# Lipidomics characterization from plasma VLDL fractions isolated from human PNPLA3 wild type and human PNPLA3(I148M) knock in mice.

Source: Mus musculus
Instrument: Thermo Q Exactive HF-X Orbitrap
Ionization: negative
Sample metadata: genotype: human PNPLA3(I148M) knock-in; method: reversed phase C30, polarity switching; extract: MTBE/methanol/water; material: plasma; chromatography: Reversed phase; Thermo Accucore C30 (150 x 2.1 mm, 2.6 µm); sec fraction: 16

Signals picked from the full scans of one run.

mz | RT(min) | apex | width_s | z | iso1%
314.1089 | 23.75 | 8.4e4 | 35 | - | -
920.9531 | 23.75 | 7.5e4 | 10 | - | -
653.6090 | 23.75 | 7.3e4 | 8 | - | -
230.0412 | 23.77 | 1.0e5 | 29 | - | -
248.8273 | 23.77 | 1.0e5 | 10 | - | -
249.0230 | 23.77 | 9.2e4 | 9 | - | -
779.7495 | 23.77 | 8.6e4 | 23 | - | -
584.9057 | 23.77 | 8.4e4 | 6 | - | -
542.4861 | 23.77 | 8.2e4 | 13 | - | -
203.0204 | 23.77 | 6.4e4 | 15 | - | -
427.1567 | 23.77 | 6.3e4 | 6 | - | -
486.9520 | 23.77 | 5.7e4 | 6 | - | -
696.6585 | 23.78 | 1.6e5 | 62 | - | -
248.9365 | 23.78 | 1.3e5 | 7 | - | -
510.8822 | 23.78 | 9.2e4 | 12 | - | -
315.1425 | 23.78 | 8.6e4 | 27 | - | -
521.9143 | 23.80 | 6.1e4 | 17 | - | -
300.9762 | 23.81 | 9.3e4 | 4 | - | -
303.1314 | 23.81 | 8.2e4 | 12 | - | -
249.2137 | 23.82 | 8.4e4 | 8 | - | -
522.9110 | 23.82 | 8.1e4 | 10 | - | -
439.8891 | 23.82 | 7.8e4 | 4 | - | -
301.5252 | 23.82 | 7.2e4 | 13 | - | -
426.9833 | 23.82 | 6.7e4 | 8 | - | -
594.9637 | 23.84 | 1.3e5 | 21 | - | -
606.8487 | 23.84 | 9.5e4 | 25 | - | -
727.6014 | 23.84 | 8.7e4 | 8 | - | -
246.1212 | 23.84 | 8.4e4 | 13 | - | -
285.9674 | 23.84 | 7.7e4 | 10 | - | -
456.8978 | 23.84 | 7.7e4 | 13 | - | -
384.0834 | 23.85 | 1.1e5 | 34 | - | -
276.1035 | 23.85 | 7.4e4 | 11 | - | -
290.1105 | 23.85 | 6.4e4 | 5 | - | -
262.1236 | 23.87 | 1.2e5 | 43 | - | -
294.1793 | 23.87 | 1.2e5 | 8 | - | -
358.0866 | 23.87 | 9.8e4 | 23 | - | -
244.1067 | 23.87 | 8.1e4 | 7 | - | -
266.9101 | 23.87 | 7.9e4 | 5 | - | -
334.9976 | 23.87 | 6.0e4 | 6 | - | -
565.5567 | 23.88 | 9.1e4 | 17 | - | -
375.1638 | 23.88 | 7.8e4 | 4 | - | -
250.9644 | 23.88 | 7.3e4 | 8 | - | -
485.1610 | 23.90 | 7.9e4 | 10 | - | -
365.1347 | 23.90 | 7.2e4 | 7 | - | -
544.9664 | 23.91 | 1.0e5 | 11 | - | -
327.0924 | 23.91 | 8.2e4 | 12 | - | -
570.5166 | 23.91 | 7.2e4 | 10 | - | -
490.8594 | 23.91 | 6.3e4 | 5 | - | -
213.0990 | 23.93 | 9.7e4 | 43 | - | -
551.5416 | 23.93 | 8.5e4 | 12 | - | -
525.4710 | 23.93 | 6.0e4 | 5 | - | -
458.8947 | 23.94 | 1.2e5 | 16 | - | -
793.6299 | 23.94 | 1.0e5 | 8 | - | -
229.9158 | 23.94 | 9.0e4 | 13 | - | -
221.1543 | 23.94 | 8.9e4 | 7 | - | -
249.1201 | 23.94 | 8.8e4 | 7 | - | -
710.6497 | 23.94 | 7.9e4 | 11 | - | -
202.9179 | 23.94 | 6.9e4 | 4 | - | -
556.8713 | 23.94 | 6.2e4 | 9 | - | -
250.1590 | 23.96 | 1.0e5 | 10 | - | -
200.9190 | 23.96 | 9.7e4 | 27 | - | -
486.4235 | 23.96 | 9.1e4 | 14 | - | -
300.1315 | 23.96 | 6.8e4 | 8 | - | -
557.8339 | 23.97 | 1.7e5 | 19 | - | -
264.9343 | 23.97 | 1.2e5 | 15 | - | -
514.9212 | 23.97 | 7.3e4 | 13 | - | -
386.1298 | 23.98 | 1.3e5 | 53 | - | -
472.9360 | 23.98 | 1.1e5 | 31 | - | -
807.7811 | 23.98 | 7.6e4 | 11 | - | -
300.9763 | 23.98 | 7.2e4 | 3 | - | -
267.0104 | 23.98 | 7.0e4 | 7 | - | -
383.1187 | 23.98 | 6.5e4 | 6 | - | -
440.4194 | 24.00 | 8.4e4 | 6 | - | -
756.9446 | 24.00 | 7.6e4 | 18 | - | -
588.8356 | 24.00 | 7.4e4 | 6 | - | -
403.1588 | 24.00 | 6.7e4 | 6 | - | -
702.5883 | 24.01 | 1.1e5 | 21 | - | -
229.1083 | 24.01 | 8.7e4 | 26 | - | -
492.8561 | 24.01 | 8.3e4 | 14 | - | -
285.9674 | 24.01 | 7.8e4 | 14 | - | -
835.8130 | 24.01 | 7.1e4 | 9 | - | -
323.0363 | 24.01 | 6.6e4 | 11 | - | -
482.4667 | 24.03 | 8.6e4 | 14 | - | -
763.6052 | 24.03 | 7.3e4 | 8 | - | -
719.5874 | 24.03 | 6.7e4 | 9 | - | -
793.6296 | 24.06 | 1.1e5 | 20 | - | -
262.1236 | 24.06 | 1.1e5 | 11 | - | -
301.5248 | 24.06 | 7.2e4 | 5 | - | -
248.9364 | 24.07 | 1.8e5 | 6 | - | -
249.1497 | 24.07 | 1.1e5 | 8 | - | -
467.9479 | 24.07 | 9.8e4 | 17 | - | -
400.1089 | 24.07 | 9.0e4 | 22 | - | -
506.8719 | 24.07 | 8.8e4 | 17 | - | -
236.9298 | 24.09 | 1.4e5 | 12 | - | -
248.8279 | 24.09 | 1.1e5 | 19 | - | -
724.6896 | 24.09 | 9.1e4 | 14 | - | -
245.9889 | 24.09 | 7.5e4 | 7 | - | -
304.1265 | 24.09 | 7.3e4 | 6 | - | -
466.9449 | 24.09 | 6.2e4 | 14 | - | -
375.1640 | 24.10 | 1.0e5 | 34 | - | -
358.0870 | 24.12 | 8.7e4 | 11 | - | -
236.1056 | 24.13 | 9.9e4 | 32 | - | -
269.1402 | 24.13 | 9.5e4 | 13 | - | -
300.9760 | 24.13 | 8.6e4 | 6 | - | -
294.1792 | 24.13 | 7.9e4 | 10 | - | -
246.1211 | 24.13 | 7.5e4 | 7 | - | -
490.8585 | 24.13 | 7.0e4 | 3 | - | -
574.8846 | 24.13 | 5.9e4 | 5 | - | -
593.5888 | 24.15 | 5.4e4 | 6 | - | -
399.9599 | 24.16 | 9.3e4 | 40 | - | -
427.1562 | 24.16 | 9.1e4 | 25 | - | -
230.0411 | 24.16 | 8.6e4 | 9 | - | -
399.1498 | 24.16 | 7.3e4 | 11 | - | -
248.7298 | 24.17 | 1.2e5 | 32 | - | -
202.9179 | 24.17 | 1.1e5 | 8 | - | -
565.5571 | 24.17 | 8.0e4 | 8 | - | -
385.1347 | 24.17 | 7.5e4 | 4 | - | -
249.1196 | 24.19 | 9.6e4 | 14 | - | -
344.0908 | 24.19 | 8.5e4 | 8 | - | -
606.8489 | 24.19 | 8.2e4 | 14 | - | -
472.9113 | 24.19 | 7.3e4 | 4 | - | -
219.1094 | 24.19 | 6.5e4 | 5 | - | -
333.9385 | 24.20 | 1.1e5 | 15 | - | -
756.9455 | 24.20 | 9.6e4 | 9 | - | -
702.5877 | 24.20 | 8.0e4 | 15 | - | -
715.6137 | 24.20 | 6.9e4 | 7 | - | -
248.8302 | 24.23 | 1.1e5 | 7 | - | -
514.9212 | 24.23 | 1.0e5 | 10 | - | -
341.1581 | 24.23 | 9.2e4 | 10 | - | -
286.1161 | 24.23 | 8.7e4 | 14 | - | -
276.1037 | 24.23 | 7.7e4 | 10 | - | -
204.9699 | 24.23 | 5.9e4 | 8 | - | -
385.9392 | 24.25 | 1.0e5 | 51 | - | -
835.8112 | 24.25 | 9.5e4 | 11 | - | -
421.9423 | 24.25 | 8.5e4 | 18 | - | -
542.4858 | 24.25 | 8.3e4 | 23 | - | -
494.8527 | 24.25 | 7.4e4 | 4 | - | -
292.0903 | 24.26 | 1.3e5 | 43 | - | -
314.1088 | 24.26 | 1.2e5 | 77 | - | -
262.9895 | 24.26 | 1.0e5 | 14 | - | -
334.9974 | 24.26 | 5.8e4 | 4 | - | -
840.9457 | 24.28 | 8.7e4 | 13 | - | -
237.0875 | 24.28 | 7.3e4 | 18 | - | -
249.1180 | 24.29 | 1.1e5 | 30 | - | -
394.9761 | 24.29 | 8.9e4 | 7 | - | -
482.4664 | 24.31 | 8.8e4 | 18 | - | -
514.4543 | 24.32 | 9.8e4 | 23 | - | -
300.9762 | 24.32 | 6.7e4 | 10 | - | -
439.8890 | 24.33 | 1.2e5 | 47 | - | -
736.5860 | 24.33 | 1.1e5 | 40 | - | -
264.9342 | 24.33 | 1.0e5 | 48 | - | -
891.8728 | 24.33 | 8.3e4 | 7 | - | -
535.9352 | 24.33 | 7.3e4 | 15 | - | -
713.6212 | 24.35 | 1.2e5 | 7 | - | -
586.9037 | 24.35 | 1.2e5 | 6 | - | -
236.9298 | 24.35 | 1.0e5 | 17 | - | -
331.1128 | 24.35 | 8.0e4 | 16 | - | -
208.0492 | 24.35 | 7.7e4 | 11 | - | -
202.9177 | 24.35 | 7.0e4 | 6 | - | -
294.1793 | 24.36 | 1.0e5 | 29 | - | -
257.1255 | 24.36 | 1.0e5 | 40 | - | -
578.8694 | 24.36 | 9.2e4 | 20 | - | -
644.9614 | 24.36 | 8.8e4 | 10 | - | -
213.0991 | 24.36 | 7.6e4 | 11 | - | -
361.1482 | 24.38 | 8.9e4 | 4 | - | -
264.0951 | 24.38 | 7.1e4 | 8 | - | -
748.6193 | 24.38 | 6.7e4 | 9 | - | -
248.8266 | 24.39 | 1.1e5 | 10 | - | -
586.8378 | 24.39 | 9.8e4 | 22 | - | -
620.8643 | 24.39 | 9.8e4 | 24 | - | -
384.0835 | 24.39 | 8.3e4 | 5 | - | -
231.0486 | 24.39 | 7.4e4 | 5 | - | -
466.9447 | 24.39 | 7.4e4 | 10 | - | -
371.1686 | 24.41 | 1.0e5 | 36 | - | -
378.9186 | 24.41 | 1.0e5 | 24 | - | -
327.0925 | 24.41 | 9.7e4 | 27 | - | -
225.8970 | 24.41 | 8.3e4 | 10 | - | -
490.8586 | 24.41 | 8.1e4 | 11 | - | -
756.9451 | 24.44 | 1.2e5 | 35 | - | -
325.0340 | 24.44 | 8.2e4 | 8 | - | -
514.9212 | 24.44 | 6.7e4 | 6 | - | -
333.9384 | 24.45 | 9.7e4 | 17 | - | -
496.4828 | 24.45 | 8.6e4 | 10 | - | -
346.8721 | 24.47 | 1.5e5 | 26 | - | -
257.9395 | 24.47 | 1.3e5 | 64 | - | -
500.9063 | 24.47 | 1.2e5 | 25 | - | -
551.5413 | 24.47 | 1.1e5 | 28 | - | -
244.1066 | 24.47 | 9.1e4 | 86 | - | -
229.9373 | 24.47 | 7.9e4 | 12 | - | -
588.8355 | 24.47 | 7.5e4 | 26 | - | -
402.9855 | 24.48 | 8.6e4 | 9 | - | -
385.1343 | 24.48 | 8.5e4 | 8 | - | -
231.0484 | 24.48 | 8.0e4 | 18 | - | -
854.9603 | 24.48 | 6.8e4 | 11 | - | -
355.1241 | 24.48 | 5.9e4 | 5 | - | -
248.7298 | 24.50 | 1.4e5 | 26 | - | -
362.8760 | 24.50 | 9.4e4 | 53 | - | -
891.8752 | 24.50 | 8.5e4 | 6 | - | -
300.9758 | 24.51 | 9.1e4 | 12 | - | -
265.1477 | 24.51 | 8.0e4 | 5 | - | -
